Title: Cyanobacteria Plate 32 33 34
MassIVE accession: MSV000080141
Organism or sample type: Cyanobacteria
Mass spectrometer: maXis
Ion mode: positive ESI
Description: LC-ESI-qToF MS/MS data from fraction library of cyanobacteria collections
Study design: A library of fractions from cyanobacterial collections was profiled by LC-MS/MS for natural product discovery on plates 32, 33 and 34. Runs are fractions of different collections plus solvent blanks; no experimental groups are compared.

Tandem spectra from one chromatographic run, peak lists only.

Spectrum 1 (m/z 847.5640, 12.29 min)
115.072 (8), 175.131 (9), 233.175 (7), 433.265 (10), 446.964 (8), 447.303 (8), 489.323 (10), 537.299 (6), 605.396 (7), 607.395 (7), 651.430 (6), 736.511 (10), 777.548 (100), 778.555 (46), 779.563 (13), 780.554 (9), 781.523 (6), 782.527 (9), 799.538 (10), 845.534 (11), 845.609 (45), 847.568 (8)

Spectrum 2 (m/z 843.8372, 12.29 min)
117.091 (7), 172.106 (6), 215.172 (8), 309.275 (10), 310.295 (8), 375.230 (10), 505.336 (7), 607.382 (7), 614.484 (8), 635.424 (7), 665.430 (7), 680.452 (8), 775.536 (12), 777.545 (100), 778.550 (58), 779.555 (14), 781.539 (7), 793.531 (6), 799.525 (9), 839.486 (6), 839.563 (7), 841.672 (8)

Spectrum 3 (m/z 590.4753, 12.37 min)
348.253 (7), 588.499 (5), 590.475 (100)

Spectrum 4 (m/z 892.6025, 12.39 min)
115.077 (2), 505.337 (2), 531.242 (2), 532.241 (2), 533.245 (2), 549.252 (7), 550.248 (5), 563.378 (2), 591.258 (8), 592.265 (16), 593.262 (5), 608.263 (8), 609.268 (38), 610.274 (49), 611.278 (15), 612.281 (2), 723.484 (2), 887.567 (5), 888.573 (100), 889.376 (2), 889.574 (59), 890.577 (21)

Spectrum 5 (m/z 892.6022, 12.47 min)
115.076 (4), 475.211 (3), 511.329 (3), 548.236 (4), 549.244 (9), 549.361 (3), 550.252 (6), 559.234 (3), 578.240 (3), 591.254 (7), 592.262 (28), 593.266 (5), 608.267 (12), 609.269 (36), 610.273 (49), 611.273 (26), 611.375 (4), 709.454 (3), 887.565 (9), 888.570 (100), 889.573 (64), 890.579 (20)

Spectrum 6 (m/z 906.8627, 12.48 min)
208.133 (5), 371.244 (9), 447.291 (6), 526.343 (6), 581.216 (12), 587.250 (7), 594.291 (5), 613.242 (7), 631.254 (100), 632.254 (18), 633.262 (9), 700.458 (5), 735.484 (5), 837.469 (18), 838.480 (12), 839.479 (12), 839.576 (8), 883.592 (7), 903.549 (8), 904.558 (6)
